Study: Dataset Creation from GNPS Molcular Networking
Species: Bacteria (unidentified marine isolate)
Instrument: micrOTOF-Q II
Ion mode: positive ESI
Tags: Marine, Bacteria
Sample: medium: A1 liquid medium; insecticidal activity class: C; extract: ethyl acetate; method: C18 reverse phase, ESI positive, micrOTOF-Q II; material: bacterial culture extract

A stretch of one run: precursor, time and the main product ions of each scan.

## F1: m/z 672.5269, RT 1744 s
     peak        mz      Int.
=============================
        1   103.036         7
        2   307.257         7
        3   309.188        11
        4   330.211         9
        5   357.138        37
        6   358.156        10
        7   359.150         6
        8   423.301         9
        9   455.275        12
       10   473.292        44
       11   474.310        14
       12   655.507         8
       13   670.403         6
       14   672.525       100

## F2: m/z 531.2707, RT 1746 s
     peak        mz      Int.
=============================
        1    91.052        47
        2   109.092        49
        3   119.121        48
        4   291.228        51
        5   292.242        36
        6   345.218        44
        7   357.146        92
        8   411.182        40
        9   437.311        35
       10   477.298        40
       11   497.357        53
       12   528.237        44
       13   529.367       100
       14   529.525        66

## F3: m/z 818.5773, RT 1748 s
     peak        mz      Int.
=============================
        1   103.035        35
        2   283.287        16
        3   295.174        20
        4   307.266        17
        5   345.209        15
        6   423.320        21
        7   462.069        17
        8   605.336        48
        9   606.330        32
       10   613.419        15
       11   656.351        15
       12   721.513        29
       13   722.495        59
       14   818.589       100

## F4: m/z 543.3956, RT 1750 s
     peak        mz      Int.
=============================
        1   105.070        68
        2   133.088        87
        3   291.232        49
        4   292.056        90
        5   298.340        73
        6   305.233        68
        7   327.214        57
        8   329.307       100
        9   331.269        57
       10   426.107        56
       11   501.265        46
       12   527.386        68
       13   540.498        48
       14   541.466        96

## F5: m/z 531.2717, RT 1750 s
     peak        mz      Int.
=============================
        1    92.050        33
        2   115.045        33
        3   119.082        88
        4   133.060        51
        5   136.055        47
        6   284.316        30
        7   291.219        48
        8   357.147        84
        9   389.368        30
       10   443.307        31
       11   500.095        30
       12   528.527       100
       13   529.383        52
       14   529.520        46

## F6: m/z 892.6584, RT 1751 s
     peak        mz      Int.
=============================
        1   152.022        17
        2   270.032       100
        3   311.118        14
        4   317.188        16
        5   323.119        16
        6   359.265        15
        7   381.225        19
        8   423.315        24
        9   465.303        14
       10   477.286        19
       11   483.366        24
       12   679.415        14
       13   681.414        15
       14   879.473        14

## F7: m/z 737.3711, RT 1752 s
     peak        mz      Int.
=============================
        1   101.071        51
        2   102.070        16
        3   270.026        15
        4   306.203         9
        5   308.219        10
        6   325.210        11
        7   338.090        10
        8   417.286        11
        9   539.258        14
       10   617.427        11
       11   677.494        15
       12   734.503        11
       13   734.817        12
       14   735.486       100

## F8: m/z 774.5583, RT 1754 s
     peak        mz      Int.
=============================
        1   103.038        11
        2   130.036         3
        3   133.091         4
        4   350.757         5
        5   411.223         3
        6   504.293         3
        7   561.308        20
        8   562.297         8
        9   677.478        32
       10   678.479        13
       11   679.486         6
       12   757.600         3
       13   758.512         3
       14   774.567       100

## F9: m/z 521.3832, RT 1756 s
     peak        mz      Int.
=============================
        1   133.085        21
        2   176.094         8
        3   270.071        65
        4   271.072         9
        5   285.278         7
        6   288.088       100
        7   289.086        14
        8   300.086        14
        9   309.189         8
       10   330.137        22
       11   344.072        21
       12   374.120         7
       13   386.122         7
       14   404.128        17

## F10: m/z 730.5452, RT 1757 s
     peak        mz      Int.
=============================
        1   103.037        15
        2   104.036         2
        3   133.087         2
        4   423.336         3
        5   463.356         2
        6   517.284        31
        7   518.284         6
        8   519.289         2
        9   633.447         9
       10   634.453         3
       11   713.510         3
       12   714.521         3
       13   728.557         4
       14   730.535       100

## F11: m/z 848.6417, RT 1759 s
     peak        mz      Int.
=============================
        1   281.194        34
        2   357.165        41
        3   358.775        40
        4   408.269        35
        5   423.289        35
        6   425.307        33
        7   471.267        35
        8   493.266        43
        9   558.985        32
       10   635.371        86
       11   636.379       100
       12   638.400        33
       13   742.356        32
       14   848.653        64

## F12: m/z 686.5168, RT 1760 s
     peak        mz      Int.
=============================
        1   103.036        18
        2   117.083         4
        3   133.083         5
        4   335.166        14
        5   357.143       100
        6   358.148        11
        7   359.146         4
        8   373.113         7
        9   427.243         7
       10   437.327         4
       11   473.256        67
       12   474.257        20
       13   669.487         4
       14   686.509        96

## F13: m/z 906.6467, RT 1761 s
     peak        mz      Int.
=============================
        1   145.059        81
        2   151.037        66
        3   270.034        83
        4   282.145        81
        5   285.998        66
        6   308.265        90
        7   357.148        86
        8   513.544        66
        9   769.594       100
       10   811.556        75
       11   838.516        83
       12   890.617        75
       13   891.674        78
       14   900.075        71

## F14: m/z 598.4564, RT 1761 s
     peak        mz      Int.
=============================
        1   103.034        35
        2   112.092        31
        3   133.090        30
        4   270.030        36
        5   285.997        22
        6   301.276        23
        7   339.201        31
        8   349.253        21
        9   385.208       100
       10   386.215        34
       11   415.258        22
       12   433.353        26
       13   581.451        26
       14   596.411        23

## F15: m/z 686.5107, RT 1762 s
     peak        mz      Int.
=============================
        1   103.037        32
        2   270.026         4
        3   273.244         4
        4   335.166         7
        5   357.145        32
        6   358.149         6
        7   371.221         3
        8   373.125         5
        9   473.259        55
       10   474.265        14
       11   475.255         4
       12   589.419         3
       13   684.547         3
       14   686.504       100

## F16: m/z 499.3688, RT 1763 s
     peak        mz      Int.
=============================
        1   100.072        67
        2   105.067        47
        3   119.084        39
        4   130.038       100
        5   133.092        32
        6   287.329        26
        7   289.149        31
        8   296.679        26
        9   329.301        69
       10   357.141        54
       11   415.250        27
       12   459.078        27
       13   459.281        63
       14   497.336        40

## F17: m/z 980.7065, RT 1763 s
     peak        mz      Int.
=============================
        1   109.096        12
        2   111.121        11
        3   309.184        12
        4   316.112        15
        5   324.072        10
        6   357.143        83
        7   358.152        37
        8   374.307        16
        9   398.161        10
       10   592.361         9
       11   596.291        21
       12   628.368         9
       13   964.673        14
       14   980.710       100

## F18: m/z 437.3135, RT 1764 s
     peak        mz      Int.
=============================
        1   105.071         3
        2   108.092         2
        3   130.069         2
        4   141.078         2
        5   145.098         2
        6   154.063         7
        7   155.065         4
        8   181.080         4
        9   303.160         2
       10   324.071         4
       11   357.149        14
       12   420.392         2
       13   435.308         4
       14   437.314       100

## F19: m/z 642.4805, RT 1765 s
     peak        mz      Int.
=============================
        1   103.038        25
        2   327.201         4
        3   341.175         4
        4   371.233         4
        5   383.228         7
        6   411.224         9
        7   412.209         4
        8   429.232       100
        9   430.235        28
       10   483.356         4
       11   623.484         4
       12   625.434        10
       13   627.436         3
       14   642.479        86

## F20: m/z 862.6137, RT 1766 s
     peak        mz      Int.
=============================
        1    95.086        33
        2   103.033       100
        3   124.114        40
        4   149.097        51
        5   359.172        31
        6   373.179        39
        7   373.768        30
        8   439.262        33
        9   443.225        58
       10   518.191        30
       11   529.319        64
       12   551.350        36
       13   552.879        33
       14   765.529        31

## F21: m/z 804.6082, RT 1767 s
     peak        mz      Int.
=============================
        1   357.142        19
        2   395.428        11
        3   402.215         9
        4   411.360        11
        5   416.324        10
        6   418.163        12
        7   423.301        11
        8   459.282        11
        9   503.331         9
       10   591.362        35
       11   592.364        29
       12   752.321        10
       13   771.534        11
       14   804.615       100

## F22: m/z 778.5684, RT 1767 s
     peak        mz      Int.
=============================
        1   107.084         8
        2   130.038        14
        3   291.241        12
        4   316.119        11
        5   357.143        10
        6   409.162         8
        7   523.372         7
        8   531.395         8
        9   569.396        13
       10   570.402        14
       11   627.419        12
       12   659.462         9
       13   762.561        10
       14   778.561       100

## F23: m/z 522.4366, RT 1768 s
     peak        mz      Int.
=============================
        1   130.157        10
        2   145.120        83
        3   176.097        14
        4   270.079        76
        5   288.083        90
        6   289.084        12
        7   300.082        22
        8   312.125         9
        9   330.131        23
       10   331.125        12
       11   344.067        21
       12   374.112        15
       13   404.125        17
       14   520.179       100

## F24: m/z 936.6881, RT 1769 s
     peak        mz      Int.
=============================
        1    96.038        54
        2   134.091        76
        3   307.236        51
        4   309.283        59
        5   329.078        54
        6   345.241        48
        7   357.148       100
        8   383.299        55
        9   423.345        67
       10   443.120        76
       11   629.471        52
       12   691.291        62
       13   692.316        55
       14   920.651        57

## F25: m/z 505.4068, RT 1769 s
     peak        mz      Int.
=============================
        1   105.076        49
        2   111.112        47
        3   117.102        52
        4   119.072        51
        5   298.106        54
        6   316.109        48
        7   373.113       100
        8   375.170        76
        9   392.206        91
       10   416.396        49
       11   427.310        58
       12   449.218        49
       13   488.336        79
       14   503.325        96

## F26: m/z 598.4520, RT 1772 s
     peak        mz      Int.
=============================
        1   103.037        22
        2   133.082         4
        3   299.258         4
        4   324.168         2
        5   339.199         8
        6   341.172         4
        7   357.138         3
        8   385.206       100
        9   386.207        13
       10   580.426         3
       11   581.445         7
       12   582.435         3
       13   596.368         3
       14   598.449        39

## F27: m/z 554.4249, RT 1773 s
     peak        mz      Int.
=============================
        1   103.037        17
        2   273.142         5
        3   295.172        10
        4   297.154         5
        5   313.182        21
        6   314.183         5
        7   341.181       100
        8   342.183        19
        9   343.193         4
       10   412.342         5
       11   539.408        12
       12   551.630         5
       13   552.605         5
       14   554.421        31

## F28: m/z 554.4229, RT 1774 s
     peak        mz      Int.
=============================
        1   103.038        25
        2   133.084         3
        3   295.177        16
        4   297.135         3
        5   313.182        20
        6   323.173        11
        7   341.182       100
        8   342.184        14
        9   343.176         5
       10   403.325         3
       11   537.385         4
       12   539.411         9
       13   551.402         4
       14   552.612         5

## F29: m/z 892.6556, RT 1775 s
     peak        mz      Int.
=============================
        1   130.039        44
        2   270.028       100
        3   270.139        33
        4   271.038        33
        5   272.020        42
        6   279.139        37
        7   285.326        36
        8   333.194        42
        9   369.247        33
       10   373.160        36
       11   402.144        42
       12   421.196        37
       13   424.313        40
       14   635.606        37

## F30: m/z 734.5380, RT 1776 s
     peak        mz      Int.
=============================
        1   261.216         7
        2   289.231         9
        3   291.233         8
        4   307.256        12
        5   399.236        10
        6   512.423         8
        7   525.375        28
        8   583.420        14
        9   717.519        13
       10   718.492        10
       11   731.564         9
       12   732.551        12
       13   732.829        23
       14   734.540       100

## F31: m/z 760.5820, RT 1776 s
     peak        mz      Int.
=============================
        1   117.092         9
        2   251.039         8
        3   307.258        12
        4   309.194         7
        5   313.205        11
        6   316.117         8
        7   358.152         9
        8   371.221         9
        9   407.241         8
       10   423.295        11
       11   547.323        49
       12   548.351         9
       13   743.542        10
       14   760.574       100

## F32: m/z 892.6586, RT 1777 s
     peak        mz      Int.
=============================
        1   270.037       100
        2   283.206        17
        3   286.281        19
        4   299.720        16
        5   353.238        16
        6   366.374        20
        7   397.246        25
        8   451.370        15
        9   504.378        20
       10   505.421        22
       11   691.299        16
       12   731.031        13
       13   876.631        33
       14   877.633        45

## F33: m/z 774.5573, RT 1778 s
     peak        mz      Int.
=============================
        1   103.040        13
        2   285.275         4
        3   313.746         3
        4   329.296         2
        5   365.287         2
        6   381.254         2
        7   429.226         2
        8   529.410         2
        9   677.481        10
       10   678.469         3
       11   757.534         5
       12   758.533         6
       13   759.567         2
       14   774.557       100

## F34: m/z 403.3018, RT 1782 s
     peak        mz      Int.
=============================
        1   101.062        26
        2   121.089        35
        3   134.096        35
        4   135.105        46
        5   275.149        23
        6   277.222        98
        7   281.236        29
        8   283.265        27
        9   295.224       100
       10   296.218        49
       11   333.229        25
       12   365.304        58
       13   366.305        22
       14   383.289        37

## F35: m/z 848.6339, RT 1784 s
     peak        mz      Int.
=============================
        1   117.090         6
        2   133.085         9
        3   178.124         4
        4   238.194         5
        5   286.690         5
        6   329.292         6
        7   330.317         5
        8   371.217         6
        9   425.279         4
       10   485.290         6
       11   831.599        16
       12   832.604        61
       13   833.594        23
       14   848.632       100

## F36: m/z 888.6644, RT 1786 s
     peak        mz      Int.
=============================
        1   133.080        58
        2   270.143        65
        3   283.263        53
        4   301.224        47
        5   306.736        71
        6   311.284        65
        7   337.182        73
        8   344.097        59
        9   365.785        61
       10   388.773        55
       11   409.315        81
       12   466.348       100
       13   832.436        51
       14   875.562        58

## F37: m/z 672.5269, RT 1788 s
     peak        mz      Int.
=============================
        1   133.096         9
        2   283.263        39
        3   357.147        19
        4   358.157         7
        5   415.249         9
        6   423.312         9
        7   424.304        10
        8   425.272         8
        9   459.276        66
       10   460.281        38
       11   655.490        11
       12   669.426         9
       13   670.507         9
       14   672.529       100

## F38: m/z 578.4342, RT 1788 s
     peak        mz      Int.
=============================
        1    93.067        30
        2   105.003        44
        3   117.088        44
        4   270.190        26
        5   274.169        26
        6   291.222        42
        7   346.204        25
        8   349.259        28
        9   359.147        45
       10   427.325        28
       11   531.410       100
       12   532.430        28
       13   576.396        49
       14   576.569        29

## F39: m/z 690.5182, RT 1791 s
     peak        mz      Int.
=============================
        1   269.173        11
        2   305.243        11
        3   335.163        10
        4   335.248        14
        5   355.211        26
        6   357.149        21
        7   481.355        27
        8   482.356        16
        9   539.390        15
       10   553.377        11
       11   673.481        27
       12   674.487        13
       13   688.529        13
       14   690.513       100

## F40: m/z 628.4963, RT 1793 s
     peak        mz      Int.
=============================
        1   133.082         7
        2   283.264        49
        3   284.262         8
        4   309.201         5
        5   327.201         9
        6   357.147         8
        7   371.231         6
        8   415.255       100
        9   416.259        16
       10   429.364         5
       11   611.444         4
       12   625.413         5
       13   626.534         6
       14   628.496        68

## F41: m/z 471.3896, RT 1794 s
     peak        mz      Int.
=============================
        1   133.100         2
        2   146.098         1
        3   147.087         4
        4   159.091         2
        5   307.259         4
        6   357.141         2
        7   361.289         2
        8   371.180         3
        9   389.323         2
       10   407.329         7
       11   408.329         2
       12   418.176         2
       13   469.417        14
       14   471.392       100

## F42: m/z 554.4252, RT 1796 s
     peak        mz      Int.
=============================
        1   103.039       100
        2   285.277        51
        3   286.287         9
        4   295.174        20
        5   313.183        24
        6   314.176        10
        7   323.169        10
        8   329.304        26
        9   330.303        11
       10   341.182        66
       11   342.191        14
       12   537.397        69
       13   538.401        26
       14   552.616        18

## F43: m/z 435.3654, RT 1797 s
     peak        mz      Int.
=============================
        1   154.081        54
        2   251.064        64
        3   290.136        52
        4   295.222        47
        5   301.263        64
        6   315.219        51
        7   338.340        51
        8   352.327        95
        9   353.324        64
       10   357.167        57
       11   373.345        57
       12   381.389        57
       13   398.324       100
       14   433.274        66

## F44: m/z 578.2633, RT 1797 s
     peak        mz      Int.
=============================
        1   117.088        26
        2   291.217        15
        3   349.251        10
        4   360.138         7
        5   403.169         7
        6   407.304         8
        7   478.135        19
        8   487.276         9
        9   519.333         6
       10   531.421         6
       11   548.345         7
       12   575.355        18
       13   576.360        13
       14   578.260       100

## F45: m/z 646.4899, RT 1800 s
     peak        mz      Int.
=============================
        1   130.042        20
        2   291.237        35
        3   293.182        25
        4   311.185        54
        5   331.263        22
        6   335.169        93
        7   335.279        20
        8   349.263        27
        9   437.326        49
       10   438.326        22
       11   495.367        42
       12   629.452        72
       13   630.464        33
       14   646.483       100

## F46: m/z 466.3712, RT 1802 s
     peak        mz      Int.
=============================
        1   103.042       100
        2   104.041        11
        3   253.130        10
        4   285.282        29
        5   329.310        10
        6   330.305         9
        7   369.300        10
        8   403.327        15
        9   431.316        14
       10   432.360         9
       11   449.347        28
       12   450.339        14
       13   451.357        11
       14   464.364        12

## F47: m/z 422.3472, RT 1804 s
     peak        mz      Int.
=============================
        1    87.041        27
        2   103.043        34
        3   109.100        10
        4   122.098        11
        5   147.094        15
        6   285.268        13
        7   319.285       100
        8   320.299        10
        9   323.143        10
       10   347.789        10
       11   363.338        20
       12   365.187        21
       13   405.299        24
       14   407.340        14

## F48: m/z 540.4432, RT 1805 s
     peak        mz      Int.
=============================
        1   133.085         3
        2   270.027         3
        3   283.180         7
        4   292.052        11
        5   293.052         3
        6   302.269         2
        7   327.199       100
        8   328.201        22
        9   329.194         2
       10   357.145         3
       11   426.101         4
       12   523.405         4
       13   537.586         7
       14   538.589        46

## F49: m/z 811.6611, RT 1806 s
     peak        mz      Int.
=============================
        1   103.040        28
        2   117.088        30
        3   255.233       100
        4   423.313        43
        5   424.307        28
        6   435.439        31
        7   470.329        27
        8   539.449        29
        9   540.460        27
       10   543.520        33
       11   545.399        28
       12   716.588        52
       13   717.523        29
       14   811.668        91

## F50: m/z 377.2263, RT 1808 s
     peak        mz      Int.
=============================
        1   100.072         9
        2   117.058         9
        3   126.009         9
        4   156.139       100
        5   270.056         8
        6   275.093         8
        7   299.213        12
        8   300.223        11
        9   335.151         9
       10   336.293         9
       11   337.265        11
       12   344.283        10
       13   359.178        11
       14   375.254        23

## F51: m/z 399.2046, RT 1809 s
     peak        mz      Int.
=============================
        1   107.081        11
        2   113.084        12
        3   116.069        15
        4   123.112        11
        5   277.223        19
        6   295.223        59
        7   299.181        15
        8   357.144       100
        9   358.149        20
       10   359.138        12
       11   363.305        12
       12   365.317        39
       13   396.412        12
       14   397.415        66

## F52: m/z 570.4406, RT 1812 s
     peak        mz      Int.
=============================
        1   100.073        17
        2   102.065        16
        3   154.083        18
        4   272.174        17
        5   273.150        35
        6   317.113        24
        7   371.227        94
        8   425.370        24
        9   426.352        49
       10   552.437       100
       11   553.428        70
       12   567.614        31
       13   568.620        28
       14   570.445        78

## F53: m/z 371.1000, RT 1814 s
     peak        mz      Int.
=============================
        1   101.069         4
        2   106.087       100
        3   107.083         4
        4   124.079         4
        5   285.015         7
        6   286.008         8
        7   311.294        40
        8   312.290        12
        9   354.330        20
       10   355.065        12
       11   356.058         6
       12   356.280         5
       13   369.317         9
       14   369.419        27

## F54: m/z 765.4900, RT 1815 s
     peak        mz      Int.
=============================
        1   316.115         4
        2   475.334         3
        3   479.335         4
        4   505.369         3
        5   523.377        10
        6   524.370         5
        7   577.402         3
        8   608.396         4
        9   622.392         3
       10   634.413         8
       11   652.415        17
       12   653.415         8
       13   654.421         3
       14   765.501       100

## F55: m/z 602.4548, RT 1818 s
     peak        mz      Int.
=============================
        1    95.078        36
        2   121.069        46
        3   130.042        31
        4   287.238        39
        5   291.230       100
        6   311.182        37
        7   325.201        39
        8   329.197        32
        9   335.257        59
       10   411.359        38
       11   451.332        46
       12   585.441       100
       13   600.527        36
       14   602.457        99

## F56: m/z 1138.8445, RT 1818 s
     peak        mz      Int.
=============================
        1    95.084         2
        2   115.071         4
        3   117.093        16
        4   159.139         3
        5   175.138         2
        6   316.129         4
        7   323.282         2
        8   581.433         4
        9   647.845         2
       10   720.463         2
       11  1121.788         4
       12  1122.793         2
       13  1136.778         7
       14  1138.845       100

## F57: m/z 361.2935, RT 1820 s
     peak        mz      Int.
=============================
        1   101.064        54
        2   105.056        70
        3   106.056        50
        4   107.082        51
        5   109.100       100
        6   116.047        39
        7   135.020        41
        8   136.122        42
        9   163.113        39
       10   207.115        43
       11   255.151        38
       12   274.253        40
       13   307.273        38
       14   359.210        83

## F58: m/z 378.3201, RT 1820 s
     peak        mz      Int.
=============================
        1    87.046       100
        2   107.076        84
        3   135.115        17
        4   169.922        19
        5   275.261        87
        6   276.254        19
        7   298.181        13
        8   299.219        17
        9   319.300        13
       10   336.159        17
       11   361.287        82
       12   362.309        23
       13   363.333        24
       14   376.280        73

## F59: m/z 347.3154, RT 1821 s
     peak        mz      Int.
=============================
        1    98.976        26
        2   101.063        38
        3   105.070        28
        4   106.060       100
        5   107.067        77
        6   109.095        25
        7   110.099        25
        8   120.081        65
        9   121.089        27
       10   269.248        32
       11   273.148        25
       12   329.206        24
       13   330.302        32
       14   345.180        22

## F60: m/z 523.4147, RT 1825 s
     peak        mz      Int.
=============================
        1   270.076        39
        2   271.070        24
        3   283.265        60
        4   284.270        15
        5   288.087        48
        6   289.089        58
        7   301.083         9
        8   327.195        17
        9   405.126        12
       10   483.348        10
       11   520.577        98
       12   521.182        74
       13   521.387        11
       14   521.577       100
